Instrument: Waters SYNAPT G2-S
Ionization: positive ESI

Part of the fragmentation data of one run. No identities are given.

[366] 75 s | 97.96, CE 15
86.36:100

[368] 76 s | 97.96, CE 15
69.71:100

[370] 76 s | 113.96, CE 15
51.31:78 63.64:37 70.92:47 75.07:100 76.12:44 80.55:94 98.94:44

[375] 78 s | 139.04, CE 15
68.85:30 87.84:31 96.96:23 98.98:23 101.91:74 107.98:89 114.76:20 121.03:100 121.40:21 123.89:41 139.04:41 139.05:16

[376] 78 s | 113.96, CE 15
72.93:94 87.75:100

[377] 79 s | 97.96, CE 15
81.94:100

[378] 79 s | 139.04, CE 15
67.32:35 90.43:49 93.04:100 95.06:17 98.95:41

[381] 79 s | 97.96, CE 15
56.12:100

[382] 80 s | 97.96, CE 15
65.62:100

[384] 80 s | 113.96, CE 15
51.70:100

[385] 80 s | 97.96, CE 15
89.52:100

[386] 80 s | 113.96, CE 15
63.17:100 102.07:86

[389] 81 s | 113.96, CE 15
57.64:64 72.35:33 72.93:17 73.35:22 82.92:31 86.01:17 86.58:26 89.77:28 101.14:100 105.35:24

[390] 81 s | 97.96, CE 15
67.13:100

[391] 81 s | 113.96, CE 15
72.93:100

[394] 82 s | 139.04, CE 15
51.18:29 67.04:36 74.59:38 93.04:80 101.27:29 114.72:100 121.04:76 133.51:89 139.04:47

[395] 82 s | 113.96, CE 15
61.57:45 64.87:100 96.16:80

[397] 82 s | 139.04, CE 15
67.93:80 95.06:96 96.96:62 121.03:79 121.04:68 123.93:100

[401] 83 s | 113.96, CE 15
51.86:100 79.35:100

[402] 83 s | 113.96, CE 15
72.93:25 111.88:100

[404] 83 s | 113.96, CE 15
64.95:26 69.90:33 76.09:77 77.24:100 87.42:78 96.70:33 101.78:40

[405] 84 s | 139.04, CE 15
74.95:56 93.04:90 102.40:85 121.03:100 139.04:99 139.04:47

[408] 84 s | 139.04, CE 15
80.94:100 93.04:76 121.03:53

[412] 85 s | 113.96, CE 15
69.20:26 109.54:100

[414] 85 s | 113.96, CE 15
72.93:100

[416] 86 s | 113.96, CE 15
64.06:54 74.47:40 78.17:74 93.34:100 97.54:66 107.08:28

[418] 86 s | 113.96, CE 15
77.73:100 107.92:50

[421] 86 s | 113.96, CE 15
67.89:34 69.86:100 91.83:29

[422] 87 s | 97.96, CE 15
75.04:100 84.01:56

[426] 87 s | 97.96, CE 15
54.73:56 70.59:51 75.05:42 78.79:100 79.29:51 83.80:53 88.32:53 92.16:44
